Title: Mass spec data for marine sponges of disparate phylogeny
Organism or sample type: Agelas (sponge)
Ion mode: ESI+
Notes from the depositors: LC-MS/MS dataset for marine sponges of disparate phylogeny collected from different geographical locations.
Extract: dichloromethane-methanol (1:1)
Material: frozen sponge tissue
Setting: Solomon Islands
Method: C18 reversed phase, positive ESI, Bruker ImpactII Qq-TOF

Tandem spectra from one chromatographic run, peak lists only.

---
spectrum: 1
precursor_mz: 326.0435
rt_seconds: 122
mz_array: [74.071, 80.050, 97.076, 144.068, 153.113, 171.055, 172.063, 173.066, 189.089, 214.085, 228.100, 245.127, 250.981, 251.984, 252.979, 253.982, 268.007, 270.007, 293.002, 295.001, 324.045, 326.043]
intensity_array: [17, 4, 5, 2, 3, 15, 40, 5, 13, 7, 12, 8, 89, 12, 100, 11, 2, 2, 3, 3, 77, 81]

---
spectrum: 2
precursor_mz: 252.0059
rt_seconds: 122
mz_array: [90.047, 91.054, 118.041, 216.950, 244.945, 245.953, 252.006]
intensity_array: [2, 2, 4, 1, 2, 3, 100]

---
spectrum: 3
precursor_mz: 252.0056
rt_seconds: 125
mz_array: [86.096, 89.039, 90.046, 91.054, 118.041, 166.025, 171.055, 172.063, 216.950, 244.946, 245.953, 252.006]
intensity_array: [2, 1, 2, 2, 4, 1, 2, 1, 2, 2, 3, 100]

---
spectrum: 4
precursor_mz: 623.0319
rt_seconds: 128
mz_array: [125.991, 248.980, 269.937, 287.947, 289.944, 290.928, 291.939, 311.946, 329.958, 331.954, 333.948, 351.961, 353.956, 373.966, 393.970, 413.976, 415.972, 455.988, 457.982, 475.994, 477.990, 540.006, 541.009, 558.015, 623.032]
intensity_array: [7, 5, 10, 6, 8, 8, 10, 7, 8, 19, 6, 14, 7, 6, 32, 23, 17, 25, 8, 30, 38, 87, 8, 33, 100]

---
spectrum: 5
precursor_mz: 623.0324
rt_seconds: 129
mz_array: [125.991, 186.963, 248.980, 269.937, 274.932, 287.947, 289.943, 290.928, 291.939, 311.947, 329.957, 331.953, 333.949, 349.966, 351.961, 353.957, 373.966, 391.972, 393.971, 395.967, 411.979, 413.977, 415.973, 455.988, 457.983, 475.994, 477.989, 478.992, 540.007, 541.008, 558.018, 559.018, 623.032]
intensity_array: [9, 5, 4, 9, 5, 6, 12, 6, 6, 5, 7, 20, 6, 5, 12, 6, 7, 5, 32, 5, 4, 20, 18, 23, 9, 32, 44, 5, 86, 11, 33, 4, 100]

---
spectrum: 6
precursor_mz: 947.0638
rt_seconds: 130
mz_array: [74.071, 250.981, 252.979, 324.045, 325.048, 326.043, 327.046]
intensity_array: [5, 7, 7, 100, 13, 96, 12]

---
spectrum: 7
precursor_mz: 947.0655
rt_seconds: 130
mz_array: [74.071, 250.981, 252.979, 324.045, 325.048, 326.043, 327.046]
intensity_array: [8, 9, 9, 100, 14, 95, 14]

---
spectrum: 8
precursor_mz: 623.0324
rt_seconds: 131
mz_array: [125.991, 269.936, 274.932, 289.944, 290.929, 291.937, 309.952, 329.959, 331.953, 333.950, 351.960, 353.958, 371.968, 373.963, 391.973, 393.971, 395.966, 413.976, 415.972, 455.988, 457.984, 475.994, 477.989, 540.005, 541.009, 558.016, 623.033]
intensity_array: [9, 8, 4, 11, 8, 8, 5, 6, 21, 5, 13, 7, 6, 6, 5, 31, 5, 23, 19, 24, 9, 31, 38, 79, 9, 31, 100]

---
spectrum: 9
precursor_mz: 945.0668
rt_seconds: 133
mz_array: [74.071, 250.981, 252.979, 324.045, 325.048, 326.043, 327.046]
intensity_array: [5, 8, 6, 100, 13, 89, 9]

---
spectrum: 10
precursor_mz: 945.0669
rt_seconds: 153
mz_array: [74.071, 250.982, 252.979, 324.045, 325.047, 326.043, 327.046]
intensity_array: [4, 8, 6, 100, 15, 94, 11]

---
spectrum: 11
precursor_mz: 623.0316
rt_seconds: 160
mz_array: [125.992, 186.963, 267.941, 269.937, 274.932, 287.948, 289.942, 290.928, 291.939, 309.952, 311.947, 329.958, 331.953, 333.950, 349.964, 351.961, 352.945, 353.956, 373.963, 391.977, 393.971, 395.966, 411.982, 413.978, 415.974, 455.988, 457.984, 475.994, 477.990, 478.988, 540.007, 541.010, 558.017, 559.019, 623.033]
intensity_array: [8, 4, 5, 9, 4, 5, 13, 8, 8, 4, 8, 7, 16, 6, 6, 15, 4, 8, 8, 4, 34, 7, 4, 23, 18, 29, 8, 33, 43, 5, 93, 10, 34, 6, 100]

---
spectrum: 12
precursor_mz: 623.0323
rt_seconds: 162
mz_array: [125.991, 168.001, 229.922, 247.934, 267.942, 269.937, 274.931, 287.947, 289.943, 290.927, 291.937, 309.952, 311.947, 329.958, 331.954, 333.950, 349.963, 351.960, 352.944, 353.955, 373.964, 391.977, 393.970, 395.968, 413.977, 414.963, 415.973, 455.987, 457.983, 475.994, 477.990, 478.985, 540.006, 541.009, 558.017, 623.032]
intensity_array: [9, 4, 4, 4, 4, 11, 5, 7, 12, 6, 6, 5, 7, 8, 21, 7, 5, 13, 5, 8, 8, 6, 38, 6, 22, 4, 20, 29, 7, 29, 49, 5, 100, 13, 34, 100]

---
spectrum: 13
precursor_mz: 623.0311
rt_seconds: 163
mz_array: [125.991, 186.963, 247.932, 267.940, 269.937, 274.932, 287.946, 289.943, 290.927, 291.939, 309.950, 311.947, 329.959, 331.953, 333.949, 349.964, 351.961, 352.943, 353.955, 371.967, 373.966, 391.974, 393.971, 395.966, 413.977, 415.972, 455.988, 457.982, 475.994, 477.990, 478.989, 540.006, 541.009, 558.017, 559.018, 623.032]
intensity_array: [7, 4, 4, 4, 8, 4, 6, 11, 8, 7, 4, 5, 5, 20, 6, 4, 12, 5, 7, 4, 5, 4, 32, 7, 19, 18, 24, 8, 27, 41, 4, 89, 11, 34, 4, 100]

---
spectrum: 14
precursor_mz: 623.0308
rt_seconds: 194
mz_array: [125.991, 267.940, 269.936, 274.931, 287.949, 289.943, 290.928, 291.938, 292.923, 309.952, 311.948, 329.957, 331.953, 333.948, 349.964, 351.960, 352.945, 353.955, 371.967, 373.965, 391.975, 393.970, 395.966, 411.982, 413.977, 415.972, 455.988, 457.983, 475.994, 477.990, 478.992, 540.007, 541.009, 558.017, 559.020, 623.032]
intensity_array: [11, 5, 8, 5, 8, 12, 8, 7, 6, 6, 6, 7, 22, 7, 5, 18, 5, 8, 4, 6, 5, 40, 6, 5, 27, 19, 30, 10, 36, 47, 5, 97, 11, 39, 5, 100]

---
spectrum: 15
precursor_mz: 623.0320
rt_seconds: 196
mz_array: [125.991, 186.964, 269.936, 274.932, 289.943, 290.927, 291.940, 309.951, 311.947, 329.957, 331.954, 333.949, 349.963, 351.959, 352.942, 353.955, 373.963, 393.970, 395.966, 413.977, 415.974, 455.987, 457.983, 475.993, 477.990, 494.002, 540.006, 541.008, 558.016, 559.020, 623.032]
intensity_array: [6, 4, 7, 5, 11, 8, 6, 5, 5, 4, 17, 5, 5, 11, 4, 6, 6, 32, 5, 15, 18, 19, 7, 28, 37, 5, 81, 9, 29, 4, 100]

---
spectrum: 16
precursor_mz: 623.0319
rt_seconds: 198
mz_array: [125.991, 267.941, 269.936, 274.932, 287.946, 289.943, 290.926, 291.938, 309.952, 311.948, 329.958, 331.953, 333.950, 351.959, 352.946, 353.956, 373.963, 393.970, 395.968, 413.977, 415.973, 455.987, 457.982, 475.994, 477.990, 540.006, 541.009, 558.017, 623.032]
intensity_array: [8, 4, 8, 4, 4, 12, 6, 7, 4, 5, 5, 21, 5, 14, 4, 7, 5, 26, 5, 20, 17, 25, 9, 28, 40, 87, 11, 31, 100]

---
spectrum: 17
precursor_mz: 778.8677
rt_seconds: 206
mz_array: [309.022, 328.892, 330.890, 332.888, 372.909, 387.940, 388.944, 389.938, 390.940, 391.936, 392.940]
intensity_array: [4, 8, 18, 8, 4, 43, 6, 100, 11, 37, 5]

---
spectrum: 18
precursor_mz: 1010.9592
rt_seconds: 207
mz_array: [328.892, 330.889, 332.887, 387.940, 388.943, 389.938, 390.941, 391.936, 392.939]
intensity_array: [3, 7, 3, 50, 7, 100, 12, 46, 6]

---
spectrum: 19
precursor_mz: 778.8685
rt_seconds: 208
mz_array: [309.022, 311.019, 328.891, 330.890, 332.888, 370.914, 372.912, 387.941, 388.944, 389.938, 390.942, 391.937, 392.940]
intensity_array: [4, 3, 7, 15, 7, 2, 4, 43, 7, 100, 11, 41, 4]

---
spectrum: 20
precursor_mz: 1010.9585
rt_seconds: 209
mz_array: [328.892, 330.890, 332.888, 387.940, 388.944, 389.938, 390.941, 391.936, 392.939]
intensity_array: [4, 7, 3, 51, 7, 100, 12, 45, 5]

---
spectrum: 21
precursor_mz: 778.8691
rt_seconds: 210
mz_array: [309.021, 311.020, 328.892, 330.889, 332.887, 372.912, 387.940, 388.941, 389.938, 390.941, 391.936, 392.938]
intensity_array: [3, 2, 7, 17, 6, 5, 38, 4, 100, 12, 35, 4]

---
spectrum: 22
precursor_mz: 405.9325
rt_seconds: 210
mz_array: [110.072, 126.066, 138.066, 139.069, 405.934]
intensity_array: [14, 14, 100, 6, 7]

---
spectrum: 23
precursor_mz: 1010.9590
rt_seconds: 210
mz_array: [328.892, 330.890, 332.888, 387.940, 388.943, 389.938, 390.941, 391.936, 392.938]
intensity_array: [3, 7, 3, 50, 6, 100, 14, 43, 5]

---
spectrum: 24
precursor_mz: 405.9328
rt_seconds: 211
mz_array: [110.071, 126.066, 138.066, 139.069, 405.933]
intensity_array: [11, 16, 100, 7, 5]

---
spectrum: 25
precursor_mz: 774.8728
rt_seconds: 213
mz_array: [309.021, 328.891, 330.890, 370.914, 372.911, 387.940, 388.942, 389.938, 390.942, 391.936]
intensity_array: [5, 15, 14, 4, 3, 92, 10, 100, 7, 17]

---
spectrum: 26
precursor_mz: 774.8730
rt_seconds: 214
mz_array: [328.891, 330.890, 332.888, 370.913, 372.910, 387.940, 388.942, 389.938, 390.942, 391.936]
intensity_array: [17, 14, 3, 5, 4, 95, 9, 100, 7, 15]

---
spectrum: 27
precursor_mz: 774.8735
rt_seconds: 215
mz_array: [309.022, 328.891, 330.890, 332.889, 370.914, 372.911, 387.940, 388.943, 389.938, 390.940, 391.937]
intensity_array: [4, 14, 16, 3, 4, 4, 96, 10, 100, 10, 17]

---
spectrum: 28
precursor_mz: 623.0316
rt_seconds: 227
mz_array: [125.991, 269.936, 289.943, 290.927, 291.937, 329.957, 331.954, 333.949, 351.961, 393.971, 413.977, 415.972, 455.987, 457.986, 475.994, 477.990, 540.007, 541.011, 558.019, 623.033]
intensity_array: [8, 8, 14, 8, 8, 8, 22, 7, 15, 41, 22, 16, 21, 9, 30, 45, 84, 12, 33, 100]

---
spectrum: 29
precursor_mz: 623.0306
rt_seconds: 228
mz_array: [125.991, 269.936, 289.943, 331.954, 333.949, 351.960, 353.956, 393.971, 413.977, 415.973, 455.988, 457.984, 475.994, 477.990, 540.007, 541.011, 558.016, 623.032]
intensity_array: [11, 9, 17, 23, 11, 14, 9, 42, 31, 25, 31, 11, 30, 48, 100, 13, 35, 96]

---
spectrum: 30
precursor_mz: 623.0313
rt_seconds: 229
mz_array: [125.991, 269.936, 287.947, 289.942, 290.927, 329.958, 331.953, 351.960, 353.956, 393.969, 413.977, 415.972, 455.987, 457.983, 475.993, 477.989, 540.006, 541.007, 558.017, 623.033]
intensity_array: [11, 8, 8, 12, 9, 8, 25, 17, 8, 35, 22, 20, 23, 11, 33, 40, 99, 11, 33, 100]

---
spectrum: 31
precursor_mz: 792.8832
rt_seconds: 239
mz_array: [74.071, 328.892, 330.890, 332.887, 401.955, 402.958, 403.954, 404.957, 405.952, 406.955]
intensity_array: [7, 3, 7, 4, 38, 6, 100, 12, 38, 4]

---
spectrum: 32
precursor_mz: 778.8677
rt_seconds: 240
mz_array: [309.020, 311.018, 328.892, 330.890, 332.887, 372.912, 387.940, 388.944, 389.938, 390.940, 391.936, 392.939]
intensity_array: [4, 3, 9, 18, 8, 4, 43, 6, 100, 13, 37, 5]

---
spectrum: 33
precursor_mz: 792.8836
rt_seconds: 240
mz_array: [74.071, 323.036, 328.892, 330.890, 332.887, 389.937, 401.956, 402.958, 403.954, 404.956, 405.952, 406.954]
intensity_array: [6, 2, 3, 8, 4, 4, 38, 7, 100, 13, 39, 4]

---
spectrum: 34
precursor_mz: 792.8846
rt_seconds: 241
mz_array: [74.071, 323.038, 328.892, 330.890, 332.887, 372.912, 389.937, 401.956, 402.959, 403.953, 404.956, 405.952, 406.954]
intensity_array: [8, 2, 5, 9, 4, 2, 3, 44, 8, 100, 14, 40, 5]

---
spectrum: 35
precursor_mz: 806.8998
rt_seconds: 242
mz_array: [74.071, 323.037, 328.891, 330.889, 332.888, 372.910, 401.955, 402.960, 403.953, 404.956, 405.952, 406.954]
intensity_array: [6, 2, 3, 7, 2, 2, 40, 7, 100, 12, 39, 6]

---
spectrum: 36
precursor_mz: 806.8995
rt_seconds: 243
mz_array: [74.071, 328.892, 330.890, 332.887, 372.912, 401.955, 402.959, 403.953, 404.957, 405.952, 406.954]
intensity_array: [7, 3, 7, 3, 2, 43, 7, 100, 13, 43, 5]

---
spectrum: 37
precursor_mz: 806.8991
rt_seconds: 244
mz_array: [74.071, 328.892, 330.890, 332.888, 372.911, 401.955, 402.959, 403.954, 404.956, 405.952, 406.955]
intensity_array: [9, 3, 8, 3, 2, 42, 7, 100, 14, 40, 4]

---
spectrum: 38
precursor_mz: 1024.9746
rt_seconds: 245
mz_array: [74.071, 330.890, 401.956, 402.959, 403.954, 404.957, 405.952, 406.955]
intensity_array: [4, 3, 50, 8, 100, 14, 45, 6]

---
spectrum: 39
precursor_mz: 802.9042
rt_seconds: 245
mz_array: [74.071, 323.038, 328.892, 330.890, 401.956, 402.959, 403.954, 404.957, 405.952]
intensity_array: [8, 3, 6, 7, 94, 12, 100, 8, 17]

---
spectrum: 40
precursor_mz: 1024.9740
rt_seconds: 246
mz_array: [74.071, 330.889, 401.956, 402.959, 403.954, 404.957, 405.952, 406.954]
intensity_array: [4, 2, 51, 7, 100, 14, 47, 5]
